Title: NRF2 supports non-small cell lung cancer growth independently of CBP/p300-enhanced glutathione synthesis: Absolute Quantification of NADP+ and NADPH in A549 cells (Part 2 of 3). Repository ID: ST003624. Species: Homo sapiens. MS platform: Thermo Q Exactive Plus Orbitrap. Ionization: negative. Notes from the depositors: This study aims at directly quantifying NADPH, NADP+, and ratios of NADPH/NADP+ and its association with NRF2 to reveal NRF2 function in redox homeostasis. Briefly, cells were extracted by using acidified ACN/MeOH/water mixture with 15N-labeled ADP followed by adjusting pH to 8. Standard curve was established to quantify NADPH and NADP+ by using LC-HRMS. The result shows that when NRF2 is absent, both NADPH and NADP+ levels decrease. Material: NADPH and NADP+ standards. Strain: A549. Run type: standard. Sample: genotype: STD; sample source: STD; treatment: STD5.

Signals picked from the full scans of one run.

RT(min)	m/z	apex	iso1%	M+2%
0.82	313.931	5.4e4	-	-
0.82	597.946	3.4e4	-	-
0.82	114.056	2.8e4	-	-
0.83	155.002	2.1e5	-	-
0.83	172.064	4.0e4	-	-
0.83	75.009	2.9e4	-	-
0.83	216.968	2.7e4	-	-
0.84	155.947	6.7e5	-	-
0.84	650.980	9.3e4	-	-
0.84	726.966	6.6e4	-	-
0.84	84.951	6.1e4	-	-
0.84	200.110	4.3e4	-	-
0.84	196.903	4.0e4	-	-
0.84	732.984	3.8e4	-	-
0.84	241.171	3.2e4	-	-
0.84	592.938	2.9e4	-	-
0.84	82.954	1.8e5	-	-
0.84	627.019	9.1e4	-	-
0.84	247.041	6.6e4	-	-
0.84	603.962	6.0e4	-	-
0.84	546.020	4.2e4	-	-
0.84	531.000	4.0e4	-	-
0.84	155.049	3.8e4	-	-
0.84	606.969	3.7e4	-	-
0.84	157.944	3.3e4	-	-
0.84	239.067	3.1e4	-	-
0.84	159.093	3.0e4	-	-
0.85	60.020	7.0e4	-	-
0.85	577.949	3.7e4	-	-
0.85	690.972	3.2e4	-	-
0.85	174.112	3.2e4	-	-
0.85	172.081	5.7e5	-	-
0.85	216.980	4.4e4	-	-
0.85	192.912	4.1e4	-	-
0.85	330.947	3.5e4	-	-
0.85	134.895	3.1e4	-	-
0.85	269.213	2.9e4	-	-
0.85	249.039	2.7e4	-	-
0.86	118.970	4.0e4	-	-
0.87	585.009	3.6e4	-	-
0.88	141.012	3.9e5	-	-
0.88	618.951	4.7e4	-	-
0.88	306.027	2.9e4	-	-
0.89	203.030	3.0e4	-	-
0.89	155.947	6.6e5	-	-
0.89	132.982	6.4e5	-	-
0.89	172.065	6.4e4	-	-
0.89	141.000	5.0e4	-	-
0.89	216.971	3.8e4	-	-
0.89	95.025	2.9e4	-	-
0.90	202.030	5.2e4	-	-
0.90	114.934	3.5e4	-	-
0.90	217.029	3.3e4	-	-
0.90	469.029	5.7e4	-	-
0.90	214.969	4.3e4	-	-
0.90	310.956	3.5e4	-	-
0.91	234.976	9.5e4	-	-
0.91	229.050	8.2e4	-	-
0.91	250.145	4.1e4	-	-
0.91	612.934	4.0e4	-	-
0.91	236.185	4.0e4	-	-
0.91	285.271	3.5e4	-	-
0.91	539.323	3.1e4	-	-
0.91	808.969	3.1e4	-	-
0.91	410.988	1.3e5	-	-
0.91	503.005	8.2e4	-	-
0.91	216.973	3.5e4	-	-
0.91	172.060	3.5e4	-	-
0.91	184.996	3.0e4	-	-
0.92	141.012	3.9e5	-	-
0.92	76.970	3.1e5	-	-
0.92	568.977	1.5e5	-	-
0.92	225.024	4.4e4	-	-
0.92	480.957	4.2e4	-	-
0.92	241.217	4.1e4	-	-
0.92	229.154	3.2e4	-	-
0.92	94.981	9.3e5	-	-
0.92	172.026	3.0e4	-	-
0.93	61.020	9.0e4	-	-
0.93	117.929	5.9e4	-	-
0.93	217.036	3.1e4	-	-
0.93	116.929	4.4e5	-	-
0.93	269.185	5.6e4	-	-
0.93	172.067	4.8e4	-	-
0.93	512.331	4.3e4	-	-
0.93	509.022	4.2e4	-	-
0.93	665.917	3.2e4	-	-
0.93	574.942	3.0e4	-	-
0.93	371.120	2.9e4	-	-
0.93	144.025	2.7e4	-	-
0.94	155.947	6.9e5	-	-
0.94	202.030	4.9e4	-	-
0.94	138.934	4.4e4	-	-
0.94	242.176	3.5e4	-	-
0.94	172.107	3.4e4	-	-
0.94	525.309	2.9e4	-	-
0.94	302.170	2.8e4	-	-
0.95	240.151	5.7e4	-	-
0.95	161.072	3.2e4	-	-
0.95	149.061	2.8e4	-	-
0.95	126.997	3.2e4	-	-
0.95	96.978	2.7e4	-	-
0.96	132.982	5.6e5	-	-
0.96	216.983	6.1e4	-	-
0.97	312.172	5.8e4	-	-
0.97	94.981	9.2e5	-	-
0.97	286.912	8.0e4	-	-
0.97	336.898	3.8e4	95	-
0.97	217.033	3.7e4	-	-
0.97	668.925	3.1e4	-	-
0.97	293.946	2.7e4	-	-
0.98	141.012	4.1e5	-	-
0.98	76.970	3.5e5	-	-
0.98	141.030	5.2e4	-	-
0.98	285.047	4.5e4	-	-
0.98	85.030	3.0e4	-	-
0.98	216.978	3.5e4	-	-
0.98	216.969	3.4e4	-	-
0.98	122.033	3.0e4	-	-
0.99	135.972	9.1e5	-	-
0.99	203.030	3.5e4	-	-
0.99	238.994	2.9e4	-	-
0.99	174.112	3.3e4	-	-
1.00	76.970	3.2e5	-	-
1.00	492.991	9.2e4	-	-
1.00	219.175	4.5e4	-	-
1.00	253.075	4.2e4	-	-
1.00	565.968	3.5e4	-	-
1.00	301.002	3.3e4	-	-
1.00	600.955	3.2e4	-	-
1.00	94.981	9.1e5	-	-
1.00	155.947	7.4e5	-	-
1.00	236.992	1.0e5	-	-
1.00	66.012	4.3e4	-	-
1.00	288.909	3.8e4	-	-
1.00	209.155	3.6e4	-	-
1.00	580.958	3.1e4	-	-
1.01	141.012	4.2e5	-	-
1.01	224.023	1.4e5	-	-
1.01	574.995	6.1e4	-	-
1.01	269.248	4.3e4	-	-
1.01	618.951	3.6e4	-	-
1.01	540.002	3.1e4	-	-
1.01	89.015	3.1e4	-	-
1.01	690.972	2.8e4	-	-
1.01	181.010	6.3e5	-	-
1.01	282.252	4.0e4	-	-
1.01	578.992	3.6e4	-	-
1.01	168.016	3.4e4	-	-
1.01	236.166	2.9e4	-	-
1.02	174.059	4.1e4	-	-
1.02	257.047	2.7e4	-	-
1.03	132.982	6.6e5	-	-
1.03	141.028	5.5e4	-	-
1.03	119.062	4.1e4	-	-
1.03	577.949	3.3e4	-	-
1.03	674.941	3.3e4	-	-
1.03	73.030	6.3e5	-	-
1.03	137.937	6.9e4	-	-
1.04	246.981	1.2e5	-	-
1.04	559.951	4.3e4	-	-
1.04	526.966	3.8e4	-	-
1.04	202.135	3.1e4	-	-
1.04	340.204	2.9e4	-	-
1.04	193.054	1.6e5	-	-
1.04	272.883	1.1e5	-	-
1.04	387.027	9.6e4	-	-
1.04	221.155	4.2e4	-	-
1.04	248.080	4.1e4	-	-
1.04	461.291	3.5e4	-	-
1.04	163.040	3.5e4	-	-
1.04	217.033	3.3e4	-	-
1.04	336.899	3.2e4	-	-
1.04	214.146	2.8e4	-	-
1.04	100.946	2.7e4	-	-
1.04	525.345	2.7e4	-	-
1.05	94.981	9.7e5	-	-
1.05	345.016	1.1e5	-	-
1.05	450.980	5.4e4	-	-
1.05	306.027	3.2e4	-	-
1.05	328.985	1.4e5	-	-
1.05	281.249	1.1e5	-	-
1.05	404.970	4.9e4	-	-
1.05	608.970	4.3e4	-	-
1.05	406.987	3.1e4	-	-
1.06	172.081	5.5e5	-	-
1.06	141.012	4.0e5	-	-
1.06	155.002	2.4e5	-	-
1.06	263.013	1.7e5	-	-
1.06	157.054	1.0e5	-	-
1.06	91.030	6.5e4	-	-
1.06	158.064	4.5e4	-	-
1.06	537.344	4.3e4	-	-
1.06	297.243	4.2e4	-	-
1.06	199.107	4.1e4	-	-
1.06	264.946	3.9e4	-	-
1.06	732.984	2.7e4	-	-
1.06	155.947	7.4e5	-	-
1.06	172.081	5.6e5	-	-
1.06	154.941	6.6e4	-	-
1.06	216.979	5.0e4	-	-
1.06	200.110	4.7e4	-	-
1.06	237.150	3.3e4	-	-
1.06	77.970	3.2e4	-	-
1.07	216.986	8.5e4	-	-
1.07	216.972	3.7e4	-	-
1.07	94.981	9.4e5	-	-
1.07	141.029	5.5e4	-	-
1.08	138.020	2.8e4	-	-
1.08	141.012	3.6e5	-	-
1.08	141.013	2.6e5	-	-
1.08	122.023	5.6e4	-	-
1.08	252.970	4.9e4	-	-
1.08	223.029	4.3e4	-	-
1.08	211.065	3.2e4	-	-
1.08	108.007	3.0e4	-	-
1.09	155.947	8.2e5	-	-
1.09	136.937	5.7e5	-	-
1.09	76.970	3.6e5	-	-
1.09	112.986	3.6e5	-	-
1.09	256.996	1.7e5	-	-
1.09	177.963	9.3e4	-	-
1.09	265.996	8.8e4	-	-
1.09	172.067	6.6e4	-	-
1.09	176.929	6.2e4	-	-
1.09	204.971	5.2e4	-	-
1.09	286.081	5.1e4	-	-
1.09	182.013	4.5e4	-	-
1.09	592.938	4.1e4	-	-
1.09	98.972	4.0e4	-	-
1.09	217.036	3.7e4	-	-
1.09	217.026	3.7e4	-	-
1.09	302.170	3.6e4	-	-
1.09	253.217	3.4e4	-	-
1.09	207.030	3.2e4	-	-
1.09	574.941	3.1e4	-	-
1.09	336.965	3.1e4	-	-
1.09	272.089	2.9e4	-	-
1.09	213.056	2.7e5	-	-
1.09	311.169	2.4e5	-	-
1.09	254.961	1.5e5	-	-
1.09	297.153	1.1e5	28	-
1.09	338.999	1.1e5	-	-
1.09	253.021	5.6e4	-	-
1.09	221.002	3.9e4	-	-
1.09	615.943	3.6e4	-	-
1.09	539.956	3.4e4	-	-
1.10	126.997	4.1e4	-	-
1.10	159.093	3.7e4	-	-
1.10	556.945	2.9e4	-	-
1.11	68.996	1.8e5	-	-
1.11	236.166	3.6e4	-	-
1.11	315.254	3.4e4	-	-
1.11	164.003	6.1e4	-	-
1.11	149.061	2.7e4	-	-
1.12	172.081	5.4e5	-	-
1.12	172.082	4.9e5	-	-
1.12	112.986	4.6e5	-	-
1.12	73.030	4.5e5	-	-
1.12	286.974	5.9e4	-	-
1.12	249.970	4.2e4	-	-
1.12	257.047	4.2e4	-	-
1.12	171.139	3.9e4	-	-
1.12	165.056	2.9e4	-	-
1.12	89.015	2.8e4	-	-
1.12	135.972	1.2e6	-	-
1.12	94.981	9.8e5	-	-
1.12	183.993	5.7e5	-	-
1.12	325.184	2.2e5	-	-
1.12	427.019	8.9e4	-	-
1.12	252.151	4.0e4	-	-
1.12	241.171	3.3e4	-	-
1.12	282.252	3.2e4	-	-
1.13	155.947	7.8e5	-	-
1.13	168.016	3.4e4	-	-
1.13	119.017	5.4e4	-	-
1.13	214.059	4.2e4	-	-
1.13	585.008	4.1e4	-	-
1.13	223.029	3.9e4	-	-
1.13	155.049	3.2e4	-	-
1.14	172.101	1.1e5	-	-
1.14	143.108	3.8e4	-	-
1.14	184.996	3.0e4	-	-
1.14	608.970	2.8e4	-	-
1.14	154.954	4.7e4	-	-
1.14	200.129	4.5e4	-	-
1.14	172.063	3.6e4	-	-
1.14	229.154	3.0e4	-	-
1.14	250.145	2.8e4	-	-
1.14	66.012	2.7e4	-	-
1.15	172.112	6.8e4	-	-
1.15	265.148	5.6e4	-	-
1.15	326.188	5.5e4	-	-
1.15	150.983	5.1e4	-	-
1.15	199.007	4.6e4	-	-
1.15	94.030	3.9e4	-	-
1.15	208.073	3.1e4	-	-
1.15	509.313	3.0e4	-	-
1.15	213.150	2.9e4	-	-
1.15	294.179	2.9e4	-	-
1.15	284.991	1.1e6	-	-
1.15	360.977	3.8e5	12	-
1.15	157.054	9.6e4	-	-
1.15	174.962	8.2e4	-	-
1.15	172.106	6.2e4	-	-
1.15	269.013	3.1e4	-	-
1.15	422.006	2.7e4	-	-
1.16	368.977	6.5e4	-	-
1.16	189.008	6.2e4	-	-
1.16	214.146	3.1e4	-	-
1.16	94.981	8.6e5	-	-
1.16	76.970	3.0e5	-	-
1.16	129.031	4.3e4	-	-
1.17	160.977	7.1e5	-	-
1.17	249.977	1.1e5	-	-
1.17	202.977	8.0e4	-	-
1.17	285.994	8.0e4	-	-
1.17	202.995	7.5e4	-	-
1.17	142.996	7.4e4	-	-
1.17	242.980	6.1e4	-	-
1.17	126.996	5.2e4	-	-
1.17	133.992	4.4e4	-	-
1.17	200.127	3.5e4	-	-
1.17	318.966	3.5e4	-	-
1.17	251.980	3.4e4	-	-
1.17	577.950	3.3e4	-	-
1.18	222.977	2.9e4	-	-
1.18	210.978	2.9e4	-	-
1.18	202.998	9.5e4	-	-
1.18	127.007	4.9e4	-	-
1.19	155.947	7.3e5	-	-
1.19	172.103	8.1e4	-	-
1.19	142.975	4.9e4	-	-
1.19	126.997	4.0e4	-	-
1.19	143.072	2.8e4	-	-
1.20	202.978	7.8e4	-	-
1.20	202.980	7.5e4	-	-
1.20	126.997	4.9e4	-	-
1.21	285.047	3.7e4	-	-
1.21	160.977	8.6e5	-	-
1.21	94.981	7.6e5	-	-
1.21	169.978	1.8e5	-	-
1.21	157.054	8.6e4	-	-
1.21	188.980	4.9e4	-	-
1.21	236.105	4.2e4	-	-
1.21	228.964	2.8e4	-	-
1.22	248.080	4.4e4	-	-
1.22	150.003	3.0e4	-	-
1.22	518.967	2.8e4	-	-
1.23	172.082	4.7e5	-	-
1.23	156.050	6.0e4	-	-
1.24	554.962	5.9e4	-	-
1.24	488.990	3.3e4	-	-
1.24	339.200	1.0e5	21	-
1.24	396.972	6.7e4	-	-
1.24	472.958	6.4e4	-	-
1.24	172.950	3.3e4	-	-
1.24	436.964	3.0e4	-	-
1.25	608.933	2.9e4	-	-
1.25	482.972	2.8e4	-	-
1.25	172.081	5.5e5	-	-
1.25	83.025	3.4e5	-	-
1.25	248.997	6.6e4	-	-
1.25	331.000	5.7e4	-	-
1.25	240.945	5.2e4	-	-
1.25	478.975	4.8e4	-	-
1.25	560.978	3.2e4	-	-
1.25	354.961	3.0e4	-	-
1.26	98.949	6.2e4	-	-
1.26	458.943	5.0e4	-	-
1.26	425.104	3.9e4	-	-
1.26	272.958	2.8e4	-	-
1.26	314.969	6.4e4	-	-
1.26	232.966	5.5e4	-	-
1.27	61.018	2.7e5	-	-
1.27	181.992	5.7e4	-	-
1.27	105.961	2.8e4	-	-
1.28	76.970	2.1e5	-	-
1.28	113.989	7.4e4	-	-
1.29	509.313	4.5e4	-	-
1.29	248.960	3.8e4	-	-
1.29	60.993	3.8e4	-	-
1.30	155.947	6.5e5	-	-
1.30	174.962	5.9e4	-	-
1.30	525.308	3.9e4	-	-
1.30	248.984	2.9e4	-	-
1.31	146.962	3.0e5	-	-
1.31	155.962	9.3e4	-	-
1.31	200.953	4.6e4	-	-
1.31	316.984	4.1e4	-	-
1.31	444.927	2.8e4	-	-
1.31	150.003	2.8e4	-	-
1.31	218.963	9.3e5	-	-
1.31	172.081	4.8e5	-	-
1.31	257.070	2.8e5	-	-
1.31	175.959	1.4e5	-	-
1.31	287.152	9.1e4	-	-
1.31	80.965	7.9e4	-	-
1.31	539.323	4.4e4	-	-
1.31	480.286	3.8e4	-	-
